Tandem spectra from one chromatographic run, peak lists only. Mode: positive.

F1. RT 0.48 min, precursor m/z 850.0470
230.9246 6
319.9374 11
523.9594 10
563.9620 11
655.9776 7
675.9810 19
695.9913 6
807.9208 7
807.9988 100
808.6999 7
808.9996 16
810.0067 8
827.9526 7
850.0386 44

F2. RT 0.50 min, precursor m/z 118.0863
99.0078 9
108.0239 9
109.0235 15
118.0879 100

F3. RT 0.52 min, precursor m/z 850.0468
245.9399 8
299.9326 6
400.8932 8
521.9985 5
523.9512 7
561.9766 6
563.9672 10
675.9851 7
791.9227 6
802.9671 6
807.8816 9
808.0053 100
808.9926 23
850.0522 59

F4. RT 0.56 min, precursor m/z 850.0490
155.9807 5
236.9614 8
299.9261 5
338.9293 5
338.9723 5
523.9553 6
655.9705 5
675.9828 14
807.8464 5
807.9150 8
807.9979 100
809.0012 28
809.9939 7
850.0496 48

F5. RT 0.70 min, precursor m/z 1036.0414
115.0365 32
132.9717 11
500.3945 9
526.4982 14
535.7266 9
545.9520 10
549.9620 10
565.9659 13
572.5416 17
656.4898 10
786.3813 9
922.0120 10
943.9931 100
944.9988 24

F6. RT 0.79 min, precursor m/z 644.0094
137.0464 9
298.0947 9
359.8178 5
381.9198 10
420.1067 10
554.1047 11
568.1850 9
571.2707 10
573.3320 10
598.7202 10
644.0101 100

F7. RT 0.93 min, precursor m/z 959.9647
115.0415 10
206.8742 5
289.8591 7
342.9109 5
585.8033 5
639.3530 6
677.9805 7
794.7574 5
841.3068 7
872.0401 6
921.8771 5
922.0166 24
957.9764 13
959.9725 100

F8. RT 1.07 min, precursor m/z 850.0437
236.9680 5
250.9088 5
355.9825 5
359.9734 5
391.9401 5
449.9568 5
563.9787 12
627.9806 6
640.6147 5
648.7119 6
675.9926 20
807.9957 100
808.9893 11
850.0477 40

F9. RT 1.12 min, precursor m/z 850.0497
185.9654 6
207.9815 6
266.9194 5
319.9351 7
434.3779 5
543.9677 11
644.8637 6
675.9800 13
676.0454 5
805.9801 5
808.0022 100
809.0043 26
810.0090 6
850.0539 45

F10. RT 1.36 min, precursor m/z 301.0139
136.0948 12
143.1248 15
154.9710 12
186.0916 44
195.9640 9
219.0394 21
220.0544 8
221.0600 100
222.0614 9
223.0552 27
227.9294 11
274.7082 9
276.0704 11
283.1729 9

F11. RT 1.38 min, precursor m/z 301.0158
120.9062 6
142.0523 7
144.0663 6
184.9794 6
185.0817 15
186.0903 71
204.0372 18
221.0601 100
222.0601 40
223.0577 30
236.0973 6
273.1299 7
280.9982 6
301.0135 17

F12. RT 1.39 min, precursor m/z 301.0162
160.1459 7
185.0813 17
186.0928 21
218.9646 7
219.0429 8
221.0584 100
222.0360 8
222.0579 12
223.0614 13
231.9927 8
242.0134 6
269.7951 7
282.2313 7
301.0167 21

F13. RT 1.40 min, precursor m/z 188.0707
97.9420 12
112.0314 14
114.9722 10
118.0640 28
118.9515 11
119.9473 9
129.0531 9
141.9601 10
142.0668 22
143.0779 8
144.0827 61
146.0608 44
163.9437 9
188.0722 100

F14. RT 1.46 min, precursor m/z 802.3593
86.0983 6
171.0772 6
181.0639 7
185.0889 9
196.0606 7
213.0858 10
279.0606 6
319.2149 6
326.1699 6
454.2213 8
459.1824 9
568.2653 11
669.3262 7
802.3579 100

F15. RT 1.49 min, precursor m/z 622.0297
131.9893 2
224.9422 3
234.0208 3
247.9341 3
274.9297 3
290.9307 4
393.9743 6
413.9712 4
477.9966 4
526.4965 5
539.9380 3
540.0040 11
554.0166 3
622.0278 100

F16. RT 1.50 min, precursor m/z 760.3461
86.0949 6
129.1042 7
167.0827 3
171.0727 3
185.0940 11
196.0609 3
213.0839 4
226.0830 4
230.1512 4
377.2056 3
454.2308 7
589.2178 3
747.3087 3
760.3450 100

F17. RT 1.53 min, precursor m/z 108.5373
84.9298 24
86.9978 23
88.0058 25
96.0070 100
99.1123 15

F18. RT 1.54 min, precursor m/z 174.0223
85.9487 8
86.0060 17
100.9901 8
113.9431 6
115.0284 7
122.0191 8
131.9245 8
132.0124 21
149.9457 6
149.9640 11
151.9336 8
154.9672 7
161.9878 6
174.0220 100

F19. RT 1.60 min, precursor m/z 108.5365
86.0058 27
87.0037 100
96.0109 74
99.9979 11
105.0454 34

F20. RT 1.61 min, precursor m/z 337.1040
148.0719 11
177.0071 11
189.0355 19
220.9703 15
224.9737 16
244.0166 15
255.9073 23
278.7899 13
289.0146 13
298.8854 13
311.9199 13
314.8710 12
319.1562 13
337.1042 100

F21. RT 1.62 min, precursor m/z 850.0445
220.0798 7
271.9314 8
431.9408 11
508.9566 7
528.8370 7
552.9796 8
570.9809 11
583.9729 7
656.4920 7
675.9805 7
676.9971 10
807.9998 100
808.9977 17
850.0556 27

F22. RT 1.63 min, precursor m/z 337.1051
99.0570 8
147.0677 10
156.0162 10
172.0258 9
173.0455 14
190.1239 9
191.0393 18
222.9903 12
226.0105 9
226.9688 12
265.0996 8
335.1458 8
335.2216 9
337.1054 100

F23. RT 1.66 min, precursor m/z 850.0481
115.0397 5
271.1210 5
401.9262 6
501.7155 5
563.9719 10
675.9761 8
693.9930 9
765.8184 5
784.6535 5
787.5355 6
807.8123 5
807.9990 100
809.0099 15
850.0497 41

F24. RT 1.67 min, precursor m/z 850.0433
242.0184 6
375.3932 6
376.9651 6
454.3655 6
543.9719 7
563.9689 14
667.0146 6
675.9584 10
697.4683 7
785.6673 6
808.0006 100
808.9881 11
839.7026 7
850.0366 44

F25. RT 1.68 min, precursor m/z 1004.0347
153.0565 11
364.9482 10
396.1001 9
410.8165 11
461.9685 9
610.4346 10
636.7555 8
639.9124 9
803.4744 11
943.7111 9
943.9896 100
944.1547 8
944.9936 23
945.9993 9

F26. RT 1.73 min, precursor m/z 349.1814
86.0928 12
120.0861 13
140.0765 16
152.8613 29
217.0626 11
240.0161 14
259.9413 14
273.0692 11
276.9640 10
282.9898 14
324.0535 17
331.0352 13
346.8791 10
349.1850 100

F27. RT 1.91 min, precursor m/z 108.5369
81.0695 19
86.0290 18
87.0041 100
96.0096 30
99.0147 22

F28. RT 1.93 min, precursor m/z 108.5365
87.0044 100
88.0042 26
99.0133 64
106.0289 32

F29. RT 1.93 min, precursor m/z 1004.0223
83.0210 14
268.0698 11
275.9137 13
337.1124 13
560.2484 14
622.0240 13
813.3137 11
826.6660 13
875.4342 13
921.9792 21
943.9193 13
943.9913 100
944.9996 15
962.7272 13

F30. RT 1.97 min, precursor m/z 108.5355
87.0013 100
87.0896 38
89.9249 46
95.9073 29
96.0092 98
99.9420 38

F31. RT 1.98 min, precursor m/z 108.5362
77.9763 46
78.0021 61
87.0068 100
89.9590 49
96.0070 43

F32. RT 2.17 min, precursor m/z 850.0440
319.9244 13
339.9514 6
348.9612 8
379.0404 8
462.2300 7
530.8572 7
554.8794 7
675.9809 16
695.9970 11
807.1614 7
807.8845 9
807.9996 100
809.0146 35
850.0533 41

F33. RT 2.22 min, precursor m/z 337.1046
77.8939 7
135.0042 6
162.0582 8
188.0303 7
195.0119 8
201.9718 9
239.0363 7
252.0041 7
263.0078 13
289.0929 7
319.2767 7
326.8870 7
331.2153 8
337.1064 100

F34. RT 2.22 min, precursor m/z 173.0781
88.0169 7
97.0005 10
100.9907 8
112.9526 10
122.8510 5
126.9999 11
131.0075 8
132.0072 9
149.9426 16
150.0124 33
150.0418 20
151.9371 16
168.0181 5
173.0799 100

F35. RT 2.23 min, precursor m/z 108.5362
87.0032 100
90.9486 25
93.0217 24
96.0104 58

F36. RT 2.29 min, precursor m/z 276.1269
107.0685 9
122.0251 8
150.9857 11
172.1242 7
188.9359 8
191.9641 7
203.0075 8
207.0608 10
212.1061 7
228.9716 7
230.1295 13
231.9291 8
254.9580 11
276.1282 100

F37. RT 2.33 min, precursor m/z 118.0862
76.9287 16
118.0860 100

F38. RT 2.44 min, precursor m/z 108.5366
87.0031 40
96.0099 29
96.0583 8
97.5147 15
98.5128 100
104.5277 9

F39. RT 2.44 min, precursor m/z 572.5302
145.0670 14
185.1386 14
243.1011 17
327.4042 13
338.2646 16
372.9554 16
386.9637 18
442.4638 14
482.9353 14
512.1845 20
526.5126 100
526.7316 19
527.0067 36
535.5129 23

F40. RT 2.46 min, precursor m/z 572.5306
131.0007 33
149.0152 18
228.9846 20
239.0488 14
275.0739 14
301.1058 19
433.9741 16
501.6919 14
506.4655 14
526.5032 100
527.0135 62
569.2004 19
569.3096 23
570.2955 15

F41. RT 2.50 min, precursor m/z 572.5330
111.8948 15
149.0121 13
179.9820 13
195.0800 12
323.1855 15
356.1877 13
359.9898 13
393.4395 14
511.0891 15
526.5111 100
527.0096 61
527.7898 20
543.4952 16
569.3080 30

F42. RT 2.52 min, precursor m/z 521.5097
241.0447 17
290.9422 13
307.2290 11
312.9448 16
335.3647 11
395.9438 12
404.4525 13
406.6982 11
424.2801 15
498.4981 19
507.5024 100
508.0006 29
518.2971 13
518.9839 13

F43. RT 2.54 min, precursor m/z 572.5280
98.9773 14
145.0492 10
188.0000 18
214.9481 11
223.0513 11
418.9706 13
427.1809 10
443.0675 18
502.1142 13
526.4445 11
526.5123 100
527.0016 37
552.7792 12
570.3282 11

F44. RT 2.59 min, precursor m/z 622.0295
119.0078 3
170.9756 3
274.9360 4
287.9527 4
289.9460 4
291.9408 3
331.9570 4
351.9624 9
355.9723 3
391.9841 3
413.8742 3
413.9856 3
540.0148 11
622.0314 100

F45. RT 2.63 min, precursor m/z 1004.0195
209.1211 10
381.9502 11
406.9490 18
645.9176 11
653.5269 12
693.0207 10
749.8860 12
833.4882 10
925.9269 10
929.7136 12
943.9928 100
944.9821 22
991.1040 19
996.9650 12

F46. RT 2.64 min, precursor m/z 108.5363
86.0089 97
95.8977 100
96.0080 94
98.8621 40

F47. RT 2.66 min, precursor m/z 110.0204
87.0031 100
88.0020 24
96.0094 13
99.0114 31
105.0128 20

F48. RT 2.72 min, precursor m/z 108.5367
87.6310 5
90.0076 13
96.0091 21
97.5142 14
98.5115 100

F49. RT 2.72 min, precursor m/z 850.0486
468.9789 6
521.4116 8
548.7107 7
592.9133 6
641.9626 11
655.9275 7
675.9776 12
676.9787 10
691.9197 10
693.9961 12
807.9974 100
808.9959 30
830.7814 6
850.0452 49

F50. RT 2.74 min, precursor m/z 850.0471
246.9199 9
250.9179 7
374.9888 7
391.9227 9
543.9634 12
656.0042 12
675.9901 18
746.2128 8
807.8967 11
808.0023 100
808.9672 8
808.9968 10
810.0173 7
850.0449 43

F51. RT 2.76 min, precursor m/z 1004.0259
115.0334 12
129.0513 12
172.0852 12
351.0288 14
392.8320 15
451.8895 11
502.4446 14
543.9390 10
618.9545 12
833.7528 12
907.5589 11
943.9871 100
944.9903 22
999.9766 11

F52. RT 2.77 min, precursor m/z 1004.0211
152.0534 11
326.1325 13
507.7151 10
512.2783 15
539.0455 10
539.2912 11
699.6983 11
765.2979 12
787.2150 11
801.8690 11
825.9037 11
943.9894 100
944.9313 11
945.0012 17

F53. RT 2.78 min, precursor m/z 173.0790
122.0213 12
132.0039 5
137.0094 8
148.0163 9
148.9767 6
149.9439 13
150.0133 58
155.0706 7
164.0649 19
173.0820 100

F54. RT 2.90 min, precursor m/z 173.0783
99.0005 6
112.0267 17
131.9319 8
131.9505 9
132.0048 12
149.9375 10
149.9707 7
150.0137 50
155.0857 16
156.9915 10
161.0502 12
162.0763 13
173.0777 100

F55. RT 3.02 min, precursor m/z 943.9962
175.0380 13
197.1376 15
219.0648 13
446.9354 13
480.2665 14
539.2278 15
564.8280 16
589.8323 15
694.8871 16
697.8502 16
800.3965 15
834.7587 18
940.4451 15
943.9894 100

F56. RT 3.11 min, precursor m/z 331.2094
149.0594 16
220.0610 7
222.9808 6
249.1532 7
249.9138 6
249.9687 8
253.0617 8
263.8979 6
279.1141 8
298.0760 6
306.1303 7
310.8617 7
329.1942 27
331.2084 100

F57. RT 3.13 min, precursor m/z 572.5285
149.0075 17
167.0270 22
188.0050 14
266.1441 15
395.0779 27
430.0459 18
440.2978 14
453.9012 18
453.9368 14
483.8870 14
490.4377 15
498.4825 14
515.2197 15
526.5043 100

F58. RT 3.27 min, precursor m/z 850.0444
185.1033 8
245.9372 8
246.9247 8
299.9300 10
302.9744 9
319.9370 7
396.8523 8
438.9984 10
494.8927 7
500.7025 8
807.9993 100
808.9991 15
847.1102 8
850.0570 41

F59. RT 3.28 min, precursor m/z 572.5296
102.0561 11
277.9882 9
298.9149 10
317.1230 9
350.9313 17
414.4475 11
483.5760 16
491.9048 10
498.4929 11
526.5064 100
527.0059 36
528.5081 14
535.5273 13
545.9685 16

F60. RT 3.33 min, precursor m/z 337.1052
85.1008 10
127.0378 7
149.0089 9
165.1098 7
167.0229 7
195.0200 13
214.0099 9
217.9934 10
271.9718 14
287.9928 9
292.9149 7
313.1988 7
331.2205 11
337.1075 100

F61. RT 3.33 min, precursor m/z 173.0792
129.0267 12
131.9454 11
131.9962 14
132.9836 11
149.9430 19
150.0136 100
150.8958 5
173.0830 59

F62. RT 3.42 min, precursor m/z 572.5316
131.0027 10
154.9917 10
181.7854 11
187.9888 10
201.0013 11
239.0423 12
407.3058 12
456.4889 11
460.5125 13
476.9276 10
526.5073 100
527.0017 37
528.9997 11
548.4780 10

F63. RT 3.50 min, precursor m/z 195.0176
107.0865 83
121.0874 61
133.0839 67
135.0472 61
149.0143 78
157.0073 64
167.0220 58
167.1031 56
182.9934 64
195.0168 100

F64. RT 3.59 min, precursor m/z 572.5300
131.0017 13
176.9843 10
313.0785 8
372.8882 10
382.0313 8
433.9808 11
478.4491 9
504.9890 8
505.7811 10
526.5020 100
526.9996 16
527.5171 14
528.6606 8
535.5306 21

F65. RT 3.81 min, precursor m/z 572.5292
203.0315 10
246.9222 10
287.9968 10
307.9495 10
364.9035 11
386.4391 12
404.4820 11
480.0157 11
522.6397 12
526.5087 100
527.3583 14
535.5138 14
537.0491 12
547.0187 11

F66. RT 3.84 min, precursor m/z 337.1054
174.9832 8
181.0429 11
211.2136 9
223.0011 11
258.2381 9
266.9692 15
277.9815 13
278.0437 9
279.0317 10
279.9989 13
292.0215 11
299.0910 10
335.2298 16
337.1053 100

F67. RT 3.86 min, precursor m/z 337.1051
154.0187 5
192.9869 7
201.9837 7
204.9529 6
206.9693 6
209.9540 6
230.9842 9
238.7318 11
252.9055 6
274.7670 6
290.9766 7
311.6701 7
313.2087 7
337.1066 100

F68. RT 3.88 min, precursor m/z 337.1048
201.9809 11
210.0411 15
217.9479 11
224.9263 8
244.9446 8
247.1275 11
251.9452 9
262.0007 9
269.0970 7
271.8166 8
291.0876 7
308.3110 14
319.1539 8
337.1066 100

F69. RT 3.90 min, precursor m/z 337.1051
113.9624 8
131.0015 9
137.9855 8
176.9484 7
211.9376 10
245.0040 9
246.9270 11
255.1014 8
263.0045 9
269.0369 10
298.9928 14
312.9961 8
313.1662 7
337.1058 100

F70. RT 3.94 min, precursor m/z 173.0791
90.8993 10
95.0865 9
105.0292 13
132.0040 43
133.0345 10
143.9908 7
148.9804 8
149.0190 9
149.9410 16
150.0126 29
151.9412 11
166.0155 12
167.9517 19
173.0805 100

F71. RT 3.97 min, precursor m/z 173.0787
128.9867 21
131.9254 14
132.0009 16
150.0127 79
151.0187 12
162.0085 10
173.0762 100

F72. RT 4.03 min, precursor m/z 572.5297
171.9936 15
219.0364 18
221.9604 15
245.9383 12
410.0069 17
433.4923 16
453.4542 19
457.4077 17
467.0624 17
479.8688 13
526.5048 100
527.0072 35
535.5087 15
547.4126 14

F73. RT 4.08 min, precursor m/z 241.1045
95.0831 8
107.0870 6
131.0032 7
164.0481 10
169.0202 7
172.9871 6
182.9407 7
185.0378 8
196.9694 5
218.9804 6
221.0056 8
241.1071 100

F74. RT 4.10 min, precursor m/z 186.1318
89.0491 6
95.0801 7
131.0030 7
135.9564 8
135.9892 6
145.1044 25
160.8612 11
163.1163 100
164.1186 13
167.0267 14
170.0070 7
181.1262 35
183.1185 6
186.1310 51

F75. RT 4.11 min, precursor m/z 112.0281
79.0155 14
88.0231 19
91.0306 12
93.0212 58
95.0694 8
97.0288 15
99.0211 49
100.0340 16
104.0216 17
109.0209 5
112.0292 100

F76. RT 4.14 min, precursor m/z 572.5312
131.0021 20
214.9379 15
227.9905 15
248.9087 14
300.9044 20
319.9334 18
329.0021 19
347.0047 21
450.1235 19
480.9829 14
502.9272 15
526.5116 100
527.0085 32
535.5140 16

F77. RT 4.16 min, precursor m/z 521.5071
152.0248 15
229.9222 20
264.9923 14
316.9532 15
317.9310 15
322.1787 14
389.9661 15
397.0509 16
451.4921 14
476.2979 17
498.4973 37
507.4962 100
518.4106 35
519.0364 18

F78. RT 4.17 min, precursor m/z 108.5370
87.0007 7
93.0188 9
96.0134 11
96.5169 26
97.5152 16
98.2659 6
98.5130 100
99.5310 9

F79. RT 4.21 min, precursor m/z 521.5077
206.9722 15
277.9150 15
324.9577 18
332.9327 16
347.9880 15
361.0070 16
365.8784 18
378.0757 15
417.9784 16
420.0030 18
429.2764 16
498.4996 50
507.5028 100
519.0130 17

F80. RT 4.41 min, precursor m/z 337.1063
138.9554 16
219.1712 9
221.1162 11
230.9984 26
231.9905 16
246.0368 12
248.0073 16
259.0084 10
263.0033 11
275.2186 16
277.0883 9
277.1358 11
289.1764 12
337.1055 100

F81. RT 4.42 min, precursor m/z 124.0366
80.0503 35
84.9594 43
90.0197 55
102.9698 100
124.0397 82

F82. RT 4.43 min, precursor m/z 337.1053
95.0477 10
128.9665 16
133.0797 8
149.0137 15
159.1164 14
179.0180 11
183.0435 10
190.9346 8
209.8456 9
253.0019 17
280.9851 11
335.1636 8
335.1890 14
337.1044 100

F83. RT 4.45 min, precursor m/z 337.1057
148.9005 8
149.0124 8
191.8287 8
223.0524 11
253.9635 8
263.0045 9
280.0139 8
290.9444 9
297.1504 10
301.1021 8
302.9809 10
303.1241 15
317.0044 9
337.1053 100

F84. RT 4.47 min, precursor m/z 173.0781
80.9441 10
84.9620 13
88.0116 10
122.0205 27
127.9768 9
128.0306 15
140.0399 17
149.1328 10
150.0137 100
150.9729 14
162.0056 9
166.0194 10
166.9905 15
173.0764 93

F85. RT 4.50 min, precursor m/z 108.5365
86.0066 40
87.0039 49
89.0255 47
95.0119 100
99.0227 39
105.0312 39

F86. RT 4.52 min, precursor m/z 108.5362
87.0036 100
91.0265 51
96.0064 42
97.0097 56

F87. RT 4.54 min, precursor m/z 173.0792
88.0380 7
125.9857 8
129.0395 9
131.9285 9
132.0044 17
133.0092 8
133.9726 9
149.9374 12
150.0122 100
150.9441 7
153.0092 5
158.0146 9
168.0253 8
173.0785 46

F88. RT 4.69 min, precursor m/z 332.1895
86.9951 17
137.0233 9
149.0563 19
151.0563 12
188.0150 9
230.1238 14
251.9787 11
257.9940 12
258.1180 21
261.9916 10
277.9386 9
286.1955 9
314.9691 12
332.1878 100

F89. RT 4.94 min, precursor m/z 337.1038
105.0379 8
111.0412 13
169.0200 10
202.1362 12
236.9850 10
243.9790 10
245.9981 14
258.0050 12
270.9744 9
274.0026 9
296.9598 8
330.2244 12
335.2200 26
337.1073 100

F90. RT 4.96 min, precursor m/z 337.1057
131.0054 10
164.9888 12
175.9828 13
177.9961 10
186.9187 13
192.9748 10
195.0297 10
262.9916 11
263.9959 13
284.9975 12
293.1199 10
335.1542 10
335.2094 11
337.1032 100

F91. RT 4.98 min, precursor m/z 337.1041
165.0905 9
214.9871 13
217.0226 11
244.9996 8
246.9160 12
254.9834 14
276.9800 12
313.0323 8
313.2085 12
321.2365 8
325.0610 10
331.2071 11
335.2242 9
337.1023 100

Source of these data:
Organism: Mus musculus
Acquired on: maXis
This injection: material: small intestine; treatment: control with PIC
Title: CalTech murine model autism study
